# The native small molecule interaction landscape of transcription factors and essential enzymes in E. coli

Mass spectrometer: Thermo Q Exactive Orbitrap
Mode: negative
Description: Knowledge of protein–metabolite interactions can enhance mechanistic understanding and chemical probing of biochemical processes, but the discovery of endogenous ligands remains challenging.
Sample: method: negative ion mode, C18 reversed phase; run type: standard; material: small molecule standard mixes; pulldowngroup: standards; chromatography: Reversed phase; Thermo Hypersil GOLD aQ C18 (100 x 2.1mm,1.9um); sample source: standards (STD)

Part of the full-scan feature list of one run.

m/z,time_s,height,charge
376.978,45,7.3e4,-
348.957,45,7.1e4,-
302.939,45,6.8e4,-
252.996,45,6.6e4,-
280.991,45,6.4e4,-
480.940,45,6.3e4,-
328.950,45,6.1e4,-
408.960,45,6.0e4,-
370.932,45,5.9e4,-
484.917,45,5.9e4,-
309.039,45,5.5e4,-
263.035,45,5.5e4,-
438.956,45,5.3e4,-
247.021,45,5.3e4,-
215.868,45,5.2e4,-
364.928,45,4.9e4,-
418.957,45,4.9e4,-
354.959,45,4.8e4,-
231.017,45,4.7e4,-
378.906,45,4.7e4,-
159.023,45,4.6e4,-
452.946,45,4.6e4,-
343.009,45,4.5e4,-
214.964,45,4.5e4,-
524.862,45,4.5e4,-
235.040,45,4.4e4,-
308.999,45,4.3e4,-
172.990,45,4.2e4,-
554.895,45,4.2e4,-
424.938,45,4.1e4,-
271.007,45,4.1e4,-
378.948,45,3.8e4,-
564.892,45,3.8e4,-
264.035,45,3.8e4,-
204.935,45,3.4e4,-
482.880,45,3.3e4,-
174.864,45,3.1e4,-
337.003,45,2.8e4,-
287.062,46,6.6e4,-
324.983,46,6.3e4,-
183.014,46,6.0e4,-
417.020,46,5.0e4,-
344.922,46,3.8e4,-
313.017,46,3.6e4,-
288.999,46,3.5e4,-
193.029,46,3.4e4,-
264.947,46,3.4e4,-
394.905,46,3.4e4,-
338.944,46,2.5e4,-
510.885,46,2.3e4,-
187.860,47,6.9e4,-
438.906,47,6.8e4,-
314.997,47,6.2e4,-
398.961,47,6.1e4,-
298.952,47,6.0e4,-
476.935,47,5.7e4,-
205.002,47,5.3e4,-
468.940,47,5.0e4,-
364.978,47,4.9e4,-
253.031,47,4.3e4,-
300.985,47,3.9e4,-
222.969,47,3.9e4,-
562.954,47,3.7e4,-
219.017,47,3.6e4,-
370.954,47,3.5e4,-
406.957,47,3.4e4,-
326.960,47,3.3e4,-
366.948,47,3.2e4,-
209.833,47,2.8e4,-
219.989,47,2.6e4,-
358.931,47,1.9e4,-
440.945,48,6.7e4,-
428.910,48,6.4e4,-
296.998,48,6.2e4,-
342.959,48,4.8e4,-
396.960,48,4.4e4,-
472.916,48,4.3e4,-
512.863,48,3.8e4,-
352.927,48,3.6e4,-
622.871,48,3.6e4,-
336.957,48,3.3e4,-
295.010,48,2.9e4,-
412.938,48,2.8e4,-
552.891,48,2.7e4,-
253.960,48,2.4e4,-
189.857,49,4.1e4,-
452.845,49,2.1e4,-
318.929,49,2.1e4,-
312.854,49,2.0e4,-
308.934,50,4.4e4,-
624.809,50,2.4e4,-
640.782,50,2.4e4,-
352.857,50,2.3e4,-
239.903,50,2.1e4,-
227.961,50,1.9e4,-
274.964,50,1.8e4,-
520.857,50,1.8e4,-
608.831,50,1.7e4,-
584.779,51,3.6e4,-
240.970,51,3.4e4,-
261.931,51,3.2e4,-
430.870,51,2.9e4,-
157.049,51,2.4e4,-
442.840,51,2.3e4,-
522.773,51,2.2e4,-
436.864,51,2.2e4,-
386.895,51,2.1e4,-
232.924,51,2.1e4,-
319.889,51,2.0e4,-
358.888,51,1.8e4,-
244.900,51,1.7e4,-
225.965,52,6.8e4,-
328.884,52,3.8e4,-
498.801,52,2.8e4,-
496.845,52,2.8e4,-
514.800,52,2.7e4,-
538.829,52,2.4e4,-
484.824,52,2.4e4,-
338.930,52,2.2e4,-
346.891,52,2.1e4,-
498.822,52,2.0e4,-
282.936,52,2.0e4,-
336.893,52,1.9e4,-
439.845,52,1.9e4,-
628.783,52,1.7e4,-
322.907,52,1.5e4,-
292.930,52,1.5e4,-
290.861,52,1.5e4,-
388.875,52,1.5e4,-
340.835,53,6.3e4,-
332.862,53,6.3e4,-
386.839,53,3.1e4,-
502.848,53,2.8e4,-
292.914,53,2.7e4,-
424.867,53,2.6e4,-
302.885,53,2.5e4,-
388.863,53,2.5e4,-
208.951,53,2.1e4,-
241.910,53,1.9e4,-
256.878,53,1.9e4,-
418.867,53,1.8e4,-
175.015,53,1.8e4,-
402.809,53,1.8e4,-
396.862,53,1.7e4,-
410.839,53,1.7e4,-
390.889,53,1.6e4,-
490.813,53,1.6e4,-
300.912,53,1.6e4,-
468.875,53,1.5e4,-
453.841,53,1.3e4,-
486.793,54,6.2e4,-
402.840,54,4.6e4,-
308.885,54,4.6e4,-
320.952,54,4.3e4,-
286.982,54,3.7e4,-
446.847,54,3.7e4,-
346.880,54,3.7e4,-
552.828,54,3.2e4,-
270.936,54,2.6e4,-
432.858,54,2.5e4,-
500.848,54,2.3e4,-
412.893,54,2.3e4,-
392.816,54,2.1e4,-
510.845,54,2.1e4,-
432.843,54,2.0e4,-
292.958,54,2.0e4,-
322.941,54,2.0e4,-
237.003,54,1.7e4,-
460.838,54,1.7e4,-
264.935,54,1.5e4,-
454.837,54,1.5e4,-
442.814,54,1.4e4,-
316.889,55,6.0e4,-
179.959,55,4.1e4,-
370.891,55,3.0e4,-
246.968,55,2.6e4,-
362.895,55,2.4e4,-
279.942,55,2.2e4,-
322.867,55,2.2e4,-
448.842,55,2.1e4,-
334.856,55,2.0e4,-
209.961,55,2.0e4,-
522.809,55,1.9e4,-
576.805,55,1.7e4,-
345.883,55,1.7e4,-
244.913,55,1.5e4,-
254.012,55,1.5e4,-
562.801,55,1.5e4,-
490.858,55,1.4e4,-
312.841,55,1.4e4,-
472.794,55,1.3e4,-
272.925,55,1.2e4,-
232.937,57,4.8e4,-
296.868,57,3.5e4,-
328.907,57,2.7e4,-
274.889,57,2.3e4,-
238.916,57,2.3e4,-
196.920,57,2.3e4,-
464.815,57,2.1e4,-
310.914,57,2.1e4,-
371.869,57,2.1e4,-
255.008,57,1.9e4,-
288.979,57,1.8e4,-
262.898,57,1.8e4,-
488.789,57,1.7e4,-
276.885,57,1.5e4,-
394.866,57,1.5e4,-
346.917,57,1.4e4,-
307.936,58,5.6e4,-
166.832,58,3.3e4,-
288.910,58,1.9e4,-
455.822,58,1.9e4,-
392.896,59,4.2e4,-
444.793,59,2.8e4,-
327.861,59,2.1e4,-
326.860,59,1.8e4,-
338.909,59,9.8e3,-
226.877,60,2.7e4,-
360.840,60,2.3e4,-
252.878,60,2.3e4,-
332.845,60,1.8e4,-
404.848,60,1.8e4,-
215.925,60,1.3e4,-
346.864,60,1.1e4,-
228.892,60,1.1e4,-
230.882,61,3.7e4,-
272.883,61,2.6e4,-
318.884,61,2.5e4,-
244.887,61,2.5e4,-
314.835,61,2.0e4,-
328.925,61,1.8e4,-
446.789,61,1.3e4,-
284.857,61,1.2e4,-
201.022,61,1.2e4,-
204.956,61,1.2e4,-
290.893,62,6.1e4,-
372.868,62,8.2e3,-
234.932,63,3.2e4,-
216.922,63,1.3e4,-
362.838,63,7.5e3,-
322.950,64,2.7e4,-
352.998,64,2.0e4,-
522.901,64,1.3e4,-
223.040,65,6.4e4,-
392.944,65,5.8e4,-
325.003,65,3.2e4,-
396.920,65,2.8e4,-
186.873,65,2.1e4,-
526.878,65,1.9e4,-
506.929,65,1.8e4,-
490.952,65,1.4e4,-
329.012,65,1.3e4,-
364.949,65,1.2e4,-
326.999,65,1.2e4,-
556.912,65,1.2e4,-
225.036,65,1.1e4,-
351.000,65,1.1e4,-
342.874,65,9.8e3,-
464.952,65,9.4e3,-
368.939,65,9.0e3,-
496.903,65,8.9e3,-
301.017,66,6.7e4,-
242.928,66,4.6e4,-
442.926,66,4.5e4,-
360.994,66,4.3e4,1
410.976,66,3.5e4,1
350.973,66,3.4e4,-
366.943,66,3.2e4,-
281.018,66,3.1e4,-
449.029,66,3.1e4,-
185.042,66,3.0e4,-
378.995,66,2.8e4,-
238.981,66,2.8e4,-
244.925,66,2.5e4,-
284.973,66,2.5e4,-
218.996,66,2.4e4,-
335.043,66,2.4e4,-
356.975,66,2.1e4,-
426.954,66,2.1e4,-
315.001,66,2.1e4,-
251.006,66,2.0e4,-
302.940,66,2.0e4,-
348.977,66,1.9e4,-
303.093,66,1.8e4,-
334.995,66,1.5e4,-
186.992,66,1.3e4,-
416.942,66,1.3e4,-
252.956,66,1.2e4,-
362.950,66,1.2e4,-
486.933,66,1.2e4,-
385.026,66,1.2e4,-
309.042,66,1.2e4,-
384.969,66,1.1e4,-
432.897,66,1.1e4,-
380.965,66,1.0e4,-
203.040,66,9.6e3,-
382.916,66,9.5e3,-
260.991,66,9.3e3,-
226.956,66,8.9e3,-
372.947,66,8.8e3,-
428.949,66,8.0e3,-
340.944,66,7.7e3,-
219.018,68,4.1e4,-
296.996,68,1.9e4,-
480.930,68,1.6e4,-
458.925,68,1.1e4,-
221.007,68,9.9e3,-
168.862,68,7.9e3,-
264.109,68,7.4e3,-
220.853,69,4.1e4,-
166.865,69,2.2e4,-
406.904,69,1.6e4,-
265.984,69,8.1e3,-
184.876,70,5.3e4,-
158.846,70,4.7e4,-
222.850,70,2.7e4,-
202.886,70,2.7e4,-
282.862,70,6.0e3,-
280.864,71,8.8e3,-
218.963,71,4.7e3,-
382.866,72,6.3e3,-
375.845,72,6.3e3,-
384.864,72,4.8e3,-
198.808,73,7.1e3,-
280.905,73,5.0e3,-
179.070,74,3.0e4,-
262.854,74,1.6e4,-
526.829,74,6.2e3,-
371.891,74,5.8e3,-
406.876,74,5.7e3,-
457.819,74,5.6e3,-
316.832,74,5.1e3,-
257.819,75,7.0e4,-
188.056,75,3.6e4,-
201.801,75,2.6e4,-
197.081,75,1.0e4,-
204.884,75,9.7e3,-
446.835,75,6.1e3,-
240.891,75,5.6e3,-
236.917,75,5.0e3,-
393.896,75,4.9e3,-
259.816,76,2.3e4,-
193.815,76,1.4e4,-
258.857,76,6.1e3,-
253.827,76,5.1e3,-
254.905,76,4.4e3,-
299.829,76,4.1e3,-
216.905,77,5.2e3,-
339.868,77,4.9e3,-
242.103,79,2.8e4,-
357.104,79,1.1e4,-
470.817,79,6.1e3,-
364.900,79,5.3e3,-
284.925,79,4.7e3,-
255.822,80,7.3e4,-
196.811,80,6.1e3,-
328.898,80,5.8e3,-
387.114,80,5.7e3,-
200.880,80,5.3e3,-
155.946,81,6.5e3,-
243.062,81,5.3e3,-
217.850,82,8.2e3,-
235.858,82,3.9e3,-
223.839,83,1.5e4,-
272.959,83,4.9e3,-
252.996,84,6.3e4,-
352.934,84,4.8e4,-
321.032,84,2.8e4,-
202.969,84,2.8e4,-
380.956,84,2.3e4,-
394.905,84,2.2e4,-
279.858,84,1.9e4,-
228.917,84,1.9e4,-
342.905,84,1.6e4,-
444.887,84,1.6e4,-
281.855,84,1.5e4,-
482.892,84,1.5e4,-
314.962,84,1.4e4,-
220.957,84,1.3e4,-
222.968,84,1.3e4,-
230.914,84,1.3e4,-
205.002,84,1.2e4,-
398.882,84,1.2e4,-
338.966,84,1.2e4,-
222.975,84,1.2e4,-
364.912,84,1.1e4,-
213.022,84,1.0e4,-
304.975,84,9.6e3,-
288.928,84,9.4e3,-
326.965,84,9.3e3,-
320.905,84,8.4e3,-
346.986,84,7.9e3,-
272.951,84,7.6e3,-
384.877,84,7.5e3,-
346.902,84,6.6e3,-
290.925,84,5.9e3,-
354.922,84,5.0e3,-
220.980,85,7.2e4,-
452.952,85,4.7e4,-
314.930,85,4.5e4,-
